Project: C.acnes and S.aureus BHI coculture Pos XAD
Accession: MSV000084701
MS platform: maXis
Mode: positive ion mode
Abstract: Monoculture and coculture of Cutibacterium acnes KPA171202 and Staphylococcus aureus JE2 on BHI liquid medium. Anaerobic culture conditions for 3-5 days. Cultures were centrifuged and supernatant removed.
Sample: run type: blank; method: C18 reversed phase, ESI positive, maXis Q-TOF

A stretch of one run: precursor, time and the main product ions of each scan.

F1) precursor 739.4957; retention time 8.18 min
739.497,100 | 353.224,15 | 409.255,8 | 423.261,7 | 421.247,7 | 407.273,6 | 339.252,5 | 319.223,4 | 393.262,4 | 369.233,4
391.281,3 | 354.233,3 | 335.222,3 | 265.176,3 | 409.211,3 | 422.220,3 | 174.970,3 | 249.179,3 | 737.479,3 | 355.238,3
437.233,3 | 181.044,3 | 227.098,2 | 389.268,2 | 411.267,2 | 423.222,2 | 391.195,2 | 437.190,2 | 424.271,2 | 438.197,2
427.257,2 | 406.271,2 | 115.964,2 | 200.964,2 | 291.188,2 | 157.034,2

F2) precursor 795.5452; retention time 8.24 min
795.544,100 | 453.171,6 | 539.205,6 | 387.246,5 | 155.071,5 | 117.093,4 | 369.235,4 | 281.096,4 | 367.143,3 | 436.229,3
445.283,2 | 244.128,2 | 363.239,2 | 395.257,2 | 223.094,2 | 230.161,2 | 227.099,2 | 391.287,2 | 454.190,2 | 329.253,2
385.245,2 | 173.078,2 | 711.278,2 | 147.074,2 | 383.223,2 | 407.286,2 | 171.018,2 | 182.078,2 | 449.250,2 | 347.173,2
429.247,2 | 439.259,2 | 364.229,2 | 443.266,2 | 793.562,2 | 192.948,2

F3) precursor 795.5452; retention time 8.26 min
795.542,100 | 155.071,6 | 539.211,5 | 367.135,4 | 453.182,4 | 175.129,3 | 793.524,3 | 169.153,3 | 319.226,3 | 369.255,2
508.273,2 | 247.171,2 | 376.134,2 | 333.236,2 | 425.116,2 | 389.222,2 | 447.231,2 | 363.255,2 | 299.257,2 | 368.153,2
625.250,2 | 398.157,2 | 159.086,2 | 449.223,2 | 465.225,2 | 111.044,2 | 153.054,2 | 408.184,2 | 485.309,2 | 259.110,2
360.157,2 | 540.215,2 | 242.135,2 | 277.143,2 | 433.242,2 | 198.178,2

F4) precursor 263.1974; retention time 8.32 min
184.098,100 | 185.101,17 | 183.090,15 | 169.089,9 | 261.131,7 | 186.104,5 | 123.040,5 | 196.060,5 | 167.066,4 | 170.058,3
168.080,3 | 95.089,3 | 112.074,3 | 96.087,3 | 156.084,3 | 226.056,3 | 144.097,2 | 159.046,2

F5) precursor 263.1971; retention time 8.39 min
184.098,100 | 185.100,25 | 183.090,20 | 169.088,7 | 261.137,7 | 170.088,4 | 196.059,3 | 186.102,3 | 129.073,3 | 263.194,2

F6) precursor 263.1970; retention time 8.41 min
184.099,100 | 185.102,27 | 183.091,21 | 261.135,9 | 169.087,7 | 107.060,4 | 170.086,3 | 196.057,3 | 109.105,2 | 149.026,2
168.073,2 | 186.100,2

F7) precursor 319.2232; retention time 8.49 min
319.225,100 | 263.200,9 | 161.128,4 | 229.205,4 | 133.072,4 | 317.082,4 | 147.121,3 | 215.183,3 | 207.021,3 | 123.037,3
136.113,3 | 279.029,3 | 141.072,3 | 208.087,3

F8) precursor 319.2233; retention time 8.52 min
319.224,100 | 135.079,7 | 317.206,7 | 189.163,5 | 131.082,5 | 123.082,3 | 254.065,3 | 178.056,3 | 303.257,3 | 303.223,3
163.031,3 | 195.177,3 | 304.966,3 | 180.076,3 | 260.229,3 | 138.133,3 | 263.206,3

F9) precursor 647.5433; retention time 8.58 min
174.972,100 | 158.975,73 | 395.263,45 | 319.221,38 | 335.215,34 | 647.545,33 | 337.237,31 | 321.240,23 | 396.266,21 | 249.181,20
176.972,18 | 333.201,17 | 211.045,17 | 192.983,16 | 140.966,15 | 142.981,15 | 175.970,15 | 351.219,13 | 159.974,13 | 377.243,13
195.049,11 | 197.028,11 | 320.225,9 | 193.081,9 | 336.220,9 | 333.240,8 | 181.045,7 | 160.982,7 | 349.226,7 | 361.267,7
277.216,7 | 397.260,7 | 644.520,6 | 352.220,6 | 156.956,6 | 183.016,6

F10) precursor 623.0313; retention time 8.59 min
623.032,100 | 540.004,93 | 477.990,32 | 558.014,30 | 475.991,21 | 321.237,20 | 393.969,20 | 455.986,17 | 289.944,13 | 413.976,12
415.974,9 | 541.011,8 | 351.958,8 | 457.979,8 | 305.244,7 | 331.950,7 | 337.235,7 | 322.242,7 | 323.250,6 | 319.225,6
373.963,5 | 352.949,5 | 290.930,5 | 353.954,5 | 478.985,4 | 335.216,4 | 395.962,4 | 204.973,4 | 287.950,4 | 354.940,4
206.969,4 | 329.954,4 | 369.239,4 | 269.932,3 | 306.253,3

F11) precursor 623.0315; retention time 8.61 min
540.005,100 | 623.032,94 | 477.987,38 | 558.017,28 | 393.969,25 | 475.998,23 | 455.989,16 | 413.975,16 | 321.239,15 | 331.953,12
415.973,9 | 337.232,9 | 305.243,9 | 541.007,8 | 353.956,6 | 322.238,6 | 559.020,6 | 319.223,5 | 291.940,5 | 320.226,5
457.982,5 | 289.941,5 | 323.256,5 | 478.985,5 | 351.959,5 | 287.948,4 | 560.008,4 | 204.973,4 | 125.989,4 | 333.952,4
371.961,4 | 416.959,4 | 539.952,4 | 373.965,4 | 338.239,4 | 329.959,4

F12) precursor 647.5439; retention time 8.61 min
174.971,100 | 158.977,77 | 395.264,72 | 319.226,43 | 647.551,38 | 335.214,36 | 321.240,26 | 333.237,20 | 396.266,18 | 411.256,18
337.233,18 | 176.984,17 | 249.179,17 | 377.256,15 | 175.969,15 | 160.973,15 | 320.225,13 | 159.974,13 | 192.982,13 | 179.065,11
195.049,11 | 333.206,11 | 349.235,11 | 197.030,10 | 125.019,10 | 140.967,10 | 142.980,10 | 211.042,9 | 165.053,9 | 209.069,9
351.215,8 | 156.958,7 | 363.258,7 | 378.258,7 | 630.535,7 | 413.267,7

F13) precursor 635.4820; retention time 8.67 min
319.223,100 | 321.238,72 | 320.229,27 | 337.233,25 | 335.218,17 | 322.241,15 | 249.178,14 | 193.081,8 | 125.020,7 | 323.250,7
305.245,6 | 137.057,6 | 167.064,5 | 277.210,5 | 351.213,5 | 263.196,5 | 123.041,5 | 221.155,4 | 139.035,4 | 338.236,3
349.239,3 | 153.055,3 | 179.065,3 | 355.243,3 | 377.265,3 | 235.162,3 | 306.245,3 | 109.101,2 | 303.233,2 | 169.041,2
277.177,2 | 111.078,2 | 213.045,2 | 167.031,2 | 249.116,2 | 307.217,2

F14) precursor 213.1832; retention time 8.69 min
109.010,100 | 98.059,57 | 211.143,57 | 154.071,49 | 183.154,38 | 95.087,31 | 168.104,31 | 110.014,31 | 116.111,29 | 153.065,26
168.077,25

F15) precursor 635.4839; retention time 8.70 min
319.224,100 | 321.239,79 | 320.226,26 | 322.241,23 | 335.216,20 | 337.233,16 | 249.183,14 | 305.241,10 | 151.069,6 | 263.200,5
137.055,5 | 153.054,5 | 193.080,5 | 179.067,5 | 338.233,5 | 277.211,5 | 139.037,4 | 125.017,4 | 167.066,3 | 235.167,3
120.081,3 | 165.085,3 | 207.098,3 | 165.053,3 | 250.187,3 | 336.221,2 | 307.254,2 | 323.255,2 | 221.185,2 | 264.208,2
361.027,2 | 235.130,2 | 318.936,2 | 351.234,2 | 155.069,2 | 349.268,2

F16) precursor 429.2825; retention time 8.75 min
171.012,100 | 155.018,35 | 172.013,17 | 137.006,16 | 153.000,15 | 429.287,10 | 157.003,9 | 174.969,7 | 119.084,6 | 95.087,6
389.287,5 | 131.049,5 | 209.056,5 | 173.007,5 | 182.123,5 | 169.009,5 | 344.975,5 | 386.164,5 | 133.028,5 | 109.109,4
118.086,4 | 161.031,4 | 338.046,4 | 249.131,4 | 319.113,4 | 164.106,4 | 244.209,4 | 373.205,4 | 207.078,4 | 154.970,4
258.186,4 | 395.272,4 | 131.160,4 | 177.005,4

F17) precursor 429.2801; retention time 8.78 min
171.012,100 | 155.021,28 | 137.006,12 | 173.006,7 | 344.980,7 | 153.001,6 | 172.008,5 | 170.981,4 | 387.179,4 | 109.063,4
174.969,4 | 134.102,4 | 161.023,4 | 155.063,4 | 157.014,4 | 134.987,4 | 324.260,4 | 169.036,3 | 137.070,3 | 283.115,3
407.297,3 | 235.146,3 | 121.099,3 | 243.028,3 | 119.091,3 | 267.281,3 | 319.227,3 | 133.066,3 | 118.085,3 | 170.080,3
185.058,3 | 279.224,3 | 287.276,3 | 315.260,3

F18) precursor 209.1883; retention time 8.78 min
120.080,100 | 170.094,49 | 169.087,31 | 168.078,10 | 119.072,10 | 98.059,7 | 150.065,5 | 135.109,5 | 138.122,5 | 197.121,5
105.065,5 | 166.091,4 | 183.147,3 | 127.076,3 | 134.080,3 | 97.050,3 | 180.086,3 | 143.076,3 | 165.083,3 | 152.063,3
193.112,3 | 107.086,3 | 151.050,3 | 154.069,3 | 201.082,3

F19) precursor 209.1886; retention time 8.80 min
120.079,100 | 170.095,53 | 169.088,25 | 135.104,17 | 168.078,5 | 153.069,4 | 103.055,3 | 114.089,2 | 134.100,2 | 155.071,2
194.118,2 | 119.069,2 | 98.059,2 | 196.106,2 | 152.057,2

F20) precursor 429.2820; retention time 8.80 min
171.013,100 | 155.018,28 | 172.015,16 | 429.279,11 | 156.016,10 | 169.033,9 | 137.007,9 | 174.973,8 | 344.977,8 | 173.022,8
153.001,7 | 427.299,6 | 285.005,6 | 389.228,5 | 109.099,5 | 257.101,5 | 311.089,5 | 387.205,5 | 237.081,4 | 182.037,4
99.042,4 | 108.071,4 | 189.036,4 | 427.208,4 | 137.119,4 | 134.994,4 | 329.245,4 | 285.102,4 | 135.035,4 | 131.085,4
132.102,4 | 172.057,4

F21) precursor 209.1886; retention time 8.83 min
120.079,100 | 170.097,52 | 169.088,23 | 135.104,15 | 183.148,4 | 197.116,4 | 167.067,4 | 168.078,4 | 134.094,4 | 119.073,4
150.068,3 | 155.072,3 | 138.122,3 | 143.088,2 | 150.051,2 | 118.068,2 | 148.086,2 | 196.114,2 | 207.119,2

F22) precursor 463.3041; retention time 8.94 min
227.022,100 | 463.305,64 | 299.059,62 | 225.041,50 | 211.025,49 | 228.027,15 | 247.013,14 | 223.061,14 | 229.016,11 | 229.002,10
301.061,10 | 460.332,9 | 193.013,8 | 245.033,8 | 226.038,8 | 300.061,7 | 283.030,6 | 123.080,5 | 207.029,5 | 285.013,5
149.040,5 | 183.026,5 | 212.025,4 | 154.024,4 | 168.072,4 | 159.084,4 | 95.085,4 | 214.034,4 | 344.971,4 | 157.090,4
207.174,4 | 224.058,4 | 213.007,4 | 124.075,4 | 382.141,4 | 415.040,4

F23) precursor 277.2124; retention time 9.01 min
149.020,100 | 124.052,65 | 97.066,37 | 138.053,36 | 184.079,35 | 95.048,34 | 168.079,31 | 135.118,31 | 150.030,29 | 275.271,29
107.090,25 | 202.082,25 | 131.049,23 | 219.054,23 | 115.075,23 | 235.159,21 | 138.100,21 | 111.041,20 | 133.083,20 | 166.134,20

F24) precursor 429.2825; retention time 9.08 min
171.013,100 | 155.018,32 | 137.007,12 | 153.003,11 | 172.012,7 | 169.037,6 | 355.221,5 | 173.009,5 | 156.011,5 | 107.084,4
387.206,4 | 190.023,3 | 191.102,3 | 151.021,3 | 157.016,3 | 118.085,3 | 181.120,2 | 241.122,2 | 191.018,2 | 207.159,2
335.170,2 | 96.995,2 | 198.185,2 | 365.956,2

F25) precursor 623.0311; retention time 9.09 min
540.005,100 | 623.031,89 | 477.988,43 | 558.017,34 | 393.968,24 | 475.996,23 | 455.988,22 | 331.953,17 | 413.973,17 | 415.974,16
351.957,12 | 541.007,12 | 305.242,9 | 289.941,8 | 309.951,7 | 457.981,7 | 321.241,6 | 373.962,6 | 620.442,5 | 353.955,5
287.943,5 | 248.981,5 | 478.985,5 | 290.929,5 | 333.948,5 | 319.225,5 | 323.248,4 | 306.245,4 | 395.962,4 | 291.936,4
394.966,4 | 311.949,4 | 411.978,4 | 391.972,4 | 204.972,4 | 329.960,3

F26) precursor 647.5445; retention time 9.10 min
174.971,100 | 158.976,85 | 395.265,57 | 647.540,28 | 396.267,21 | 176.985,17 | 175.971,16 | 192.980,14 | 319.223,13 | 305.244,13
377.261,13 | 195.048,12 | 211.040,12 | 142.980,11 | 333.242,10 | 124.971,9 | 215.041,9 | 348.150,8 | 197.027,8 | 361.270,8
181.034,8 | 413.273,8 | 321.248,7 | 337.224,7 | 159.978,7 | 347.253,7 | 193.038,7 | 411.267,7 | 335.250,7 | 306.248,7
644.524,7 | 177.992,7 | 397.272,6 | 193.081,6 | 213.042,6 | 199.045,6

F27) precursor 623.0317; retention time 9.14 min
623.033,100 | 540.006,96 | 477.991,40 | 558.016,36 | 475.994,25 | 393.969,23 | 415.972,14 | 455.986,13 | 413.977,13 | 541.004,12
331.951,11 | 289.942,7 | 351.959,7 | 306.247,6 | 321.242,6 | 287.946,5 | 457.982,4 | 478.981,4 | 620.438,4 | 349.966,4
291.941,4 | 559.017,4 | 292.921,4 | 269.940,4 | 305.247,4 | 391.981,4 | 329.952,4 | 371.965,4 | 353.954,4 | 354.945,4
290.928,3 | 311.946,3

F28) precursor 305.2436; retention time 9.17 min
305.245,100 | 264.268,33 | 148.083,8 | 276.271,8 | 119.087,7 | 232.065,7 | 288.132,7 | 290.277,6 | 111.054,6 | 125.058,6
150.097,6 | 212.234,6 | 170.122,6 | 265.271,6 | 234.239,6 | 123.118,5 | 165.008,5 | 251.239,5

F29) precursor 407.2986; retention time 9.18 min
171.013,100 | 155.019,41 | 405.259,14 | 173.006,13 | 241.214,9 | 153.001,9 | 137.007,8 | 389.271,7 | 407.299,7 | 362.164,6
172.013,6 | 387.247,5 | 174.966,4 | 139.007,4 | 364.158,4 | 225.033,4 | 242.219,4 | 261.252,3 | 189.026,3 | 224.125,3
186.149,3 | 223.058,3 | 299.066,3 | 307.154,3 | 382.239,3 | 159.122,3 | 107.083,3 | 361.258,3 | 167.173,3 | 259.118,3
156.016,3 | 277.175,3 | 137.068,2 | 193.107,2 | 219.134,2 | 96.053,2

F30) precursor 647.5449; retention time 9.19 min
174.972,100 | 395.264,88 | 158.977,70 | 647.541,32 | 142.980,27 | 305.247,25 | 192.983,21 | 396.265,21 | 176.987,15 | 195.047,15
175.971,15 | 377.249,15 | 140.963,14 | 361.265,14 | 447.334,14 | 211.040,13 | 197.027,12 | 333.235,11 | 159.978,9 | 349.230,9
363.241,9 | 393.254,9 | 319.218,9 | 199.033,8 | 176.970,8 | 337.236,7 | 141.967,7 | 398.262,7 | 347.247,7 | 629.552,7
321.232,6 | 178.980,6 | 397.252,6 | 193.984,6 | 335.262,6 | 209.067,6

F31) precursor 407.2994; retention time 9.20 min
171.013,100 | 155.017,31 | 407.294,11 | 173.010,9 | 405.270,9 | 137.006,8 | 156.017,8 | 153.003,7 | 172.012,7 | 189.020,5
387.254,4 | 178.035,4 | 303.229,3 | 364.160,3 | 156.998,3 | 389.247,3 | 124.084,3 | 388.310,3 | 109.062,3 | 224.127,3
359.249,3 | 225.041,2 | 112.080,2 | 136.987,2 | 405.334,2 | 185.138,2 | 362.197,2 | 101.058,2 | 201.091,2 | 191.103,2
405.186,2

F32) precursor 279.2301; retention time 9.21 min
279.232,100 | 95.083,10 | 219.058,6 | 107.085,6 | 123.119,5 | 205.198,5 | 121.097,5 | 193.131,4 | 161.133,4 | 119.082,4
133.101,4 | 135.116,4 | 141.088,4 | 165.130,4 | 124.045,4 | 235.143,3 | 277.232,3 | 174.144,3 | 237.153,3 | 234.129,3
111.060,3 | 237.218,3 | 260.201,3 | 263.237,3 | 111.088,3 | 109.069,3 | 131.081,3 | 201.167,3 | 219.123,3 | 207.106,3
131.049,3 | 149.008,3 | 153.101,3 | 177.163,3 | 127.072,3 | 190.043,3

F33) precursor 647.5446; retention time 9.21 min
174.971,100 | 158.975,76 | 395.265,58 | 647.543,41 | 192.981,26 | 396.266,21 | 142.981,19 | 176.983,18 | 377.257,17 | 195.050,17
140.965,15 | 305.241,15 | 197.027,14 | 361.268,13 | 211.044,13 | 397.254,11 | 175.975,10 | 319.221,10 | 159.979,10 | 201.027,9
411.255,9 | 363.295,8 | 337.239,8 | 335.220,8 | 348.269,7 | 124.968,7 | 629.532,7 | 306.247,6 | 333.243,6 | 199.043,6
644.507,6 | 293.154,6 | 325.204,5 | 185.027,5 | 229.151,5 | 229.054,5

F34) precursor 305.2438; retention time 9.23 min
305.244,100 | 264.264,26 | 265.263,5 | 161.032,4 | 110.104,4 | 133.098,4 | 261.167,4 | 275.090,4 | 131.092,4 | 96.075,3
123.116,3 | 149.075,3 | 262.206,3

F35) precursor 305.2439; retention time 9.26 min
305.244,100 | 264.269,19 | 264.248,6 | 188.142,6 | 97.066,5 | 122.054,5 | 285.298,5 | 265.268,4 | 105.035,4 | 249.216,4
156.100,4 | 219.090,4 | 280.267,4 | 100.080,4 | 177.118,4

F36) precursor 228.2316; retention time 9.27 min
228.230,100 | 183.094,18 | 116.105,16 | 181.092,14 | 119.084,7 | 107.083,7 | 148.084,6 | 172.076,6 | 102.090,6 | 210.128,5
100.909,5 | 197.946,5 | 137.098,5 | 226.106,5 | 134.062,4 | 184.081,4 | 156.083,4 | 145.143,4 | 151.080,4 | 174.100,4
114.096,4 | 96.053,4

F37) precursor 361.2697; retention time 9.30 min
251.045,100 | 361.269,61 | 241.210,21 | 252.048,12 | 165.056,11 | 149.023,10 | 175.020,7 | 123.119,6 | 143.088,6 | 139.001,6
261.218,5 | 127.098,5 | 123.037,5 | 133.033,5 | 153.128,5 | 130.063,4 | 233.031,4

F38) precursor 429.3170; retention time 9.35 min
429.317,100 | 171.013,44 | 155.018,12 | 153.003,5 | 137.010,4 | 172.011,4 | 169.034,3 | 427.244,3 | 137.067,2 | 95.082,2
427.296,2 | 132.101,2 | 387.194,2 | 315.114,2 | 407.295,2 | 194.029,1 | 281.117,1 | 157.017,1 | 137.095,1 | 107.068,1
136.112,1 | 105.072,1 | 427.203,1 | 109.099,1 | 124.108,1 | 156.019,1 | 114.091,1 | 147.039,1 | 213.098,1 | 149.060,1
119.000,1 | 192.063,1 | 181.066,1 | 240.107,1 | 180.152,1 | 210.108,1

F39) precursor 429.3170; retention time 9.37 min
429.318,100 | 171.012,42 | 155.019,10 | 427.246,9 | 189.018,5 | 172.013,4 | 173.007,4 | 167.103,4 | 301.135,3 | 137.011,2
315.124,2 | 302.157,2 | 156.017,2 | 95.085,2 | 111.083,2 | 137.093,2 | 280.272,1 | 408.298,1 | 153.000,1 | 249.152,1
247.238,1 | 359.029,1 | 301.103,1 | 303.296,1 | 131.016,1 | 151.027,1 | 178.167,1 | 427.303,1 | 387.197,1 | 109.100,1
262.193,1 | 197.029,1 | 350.237,1 | 316.124,1 | 202.992,1 | 157.013,1

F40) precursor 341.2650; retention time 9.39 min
341.266,100 | 97.004,12 | 283.262,8 | 109.101,6 | 107.084,5 | 111.078,4 | 105.068,4 | 134.103,3 | 253.249,3 | 135.118,3
123.080,3 | 165.047,2 | 145.036,2 | 151.113,2 | 284.261,2 | 154.087,2 | 154.111,2 | 282.252,2 | 245.223,2 | 151.150,2
99.042,2 | 163.145,2 | 221.116,2 | 196.056,2 | 209.136,2 | 129.979,2 | 169.151,2 | 163.109,2 | 174.018,2 | 181.100,2
153.101,2 | 125.061,2 | 182.114,2 | 251.072,2 | 202.162,2 | 265.203,2
